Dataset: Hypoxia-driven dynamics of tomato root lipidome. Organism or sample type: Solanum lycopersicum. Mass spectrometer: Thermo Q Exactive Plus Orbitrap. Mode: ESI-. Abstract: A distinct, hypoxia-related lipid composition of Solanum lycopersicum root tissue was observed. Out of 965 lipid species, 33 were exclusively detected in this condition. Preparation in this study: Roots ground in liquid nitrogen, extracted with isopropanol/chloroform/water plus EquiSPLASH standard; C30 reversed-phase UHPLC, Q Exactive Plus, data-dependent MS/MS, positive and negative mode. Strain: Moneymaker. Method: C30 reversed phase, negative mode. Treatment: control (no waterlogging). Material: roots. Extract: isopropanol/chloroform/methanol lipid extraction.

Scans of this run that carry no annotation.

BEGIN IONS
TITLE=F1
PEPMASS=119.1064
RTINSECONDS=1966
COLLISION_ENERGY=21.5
61.9868 65
70.0826 27
83.8719 26
100.9244 100
101.9225 62
END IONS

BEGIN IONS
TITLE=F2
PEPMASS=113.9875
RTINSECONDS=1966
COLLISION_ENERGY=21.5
57.0330 4
59.0487 5
68.9942 100
69.9976 89
97.9300 5
113.9877 24
END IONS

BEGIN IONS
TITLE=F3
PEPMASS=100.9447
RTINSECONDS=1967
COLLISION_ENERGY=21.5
71.0463 10
71.0506 4
100.9445 100
END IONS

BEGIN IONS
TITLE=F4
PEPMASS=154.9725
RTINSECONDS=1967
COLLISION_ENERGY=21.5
58.9899 14
60.9856 26
68.9942 18
101.0370 4
112.9842 100
END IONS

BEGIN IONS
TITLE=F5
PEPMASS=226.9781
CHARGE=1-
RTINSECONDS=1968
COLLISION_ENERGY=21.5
68.9942 7
112.9842 100
END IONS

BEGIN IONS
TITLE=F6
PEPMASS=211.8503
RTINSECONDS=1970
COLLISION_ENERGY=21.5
118.9227 18
179.8584 100
180.8580 41
211.8483 19
END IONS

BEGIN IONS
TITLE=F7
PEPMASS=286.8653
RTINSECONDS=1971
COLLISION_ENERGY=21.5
70.8550 16
70.8581 5
80.3205 4
113.2904 3
160.8877 6
210.3685 3
220.2958 3
254.8750 100
255.8753 5
END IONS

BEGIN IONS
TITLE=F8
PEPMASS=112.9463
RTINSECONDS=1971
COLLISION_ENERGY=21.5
68.9942 100
END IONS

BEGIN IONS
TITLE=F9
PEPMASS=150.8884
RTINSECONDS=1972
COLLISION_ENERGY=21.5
81.9332 5
84.0196 4
93.0332 5
118.8984 100
150.8886 26
END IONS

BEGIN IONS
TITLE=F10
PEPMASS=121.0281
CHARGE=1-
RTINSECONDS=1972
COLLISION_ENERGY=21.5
53.0403 4
94.0277 5
121.0281 100
END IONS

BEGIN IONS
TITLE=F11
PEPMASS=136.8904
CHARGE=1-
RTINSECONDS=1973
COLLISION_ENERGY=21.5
93.0330 11
93.0443 8
136.8905 100
END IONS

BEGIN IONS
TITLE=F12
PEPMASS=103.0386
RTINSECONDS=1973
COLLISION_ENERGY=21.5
57.0331 100
59.0124 10
59.0487 30
100.9242 6
103.0385 9
END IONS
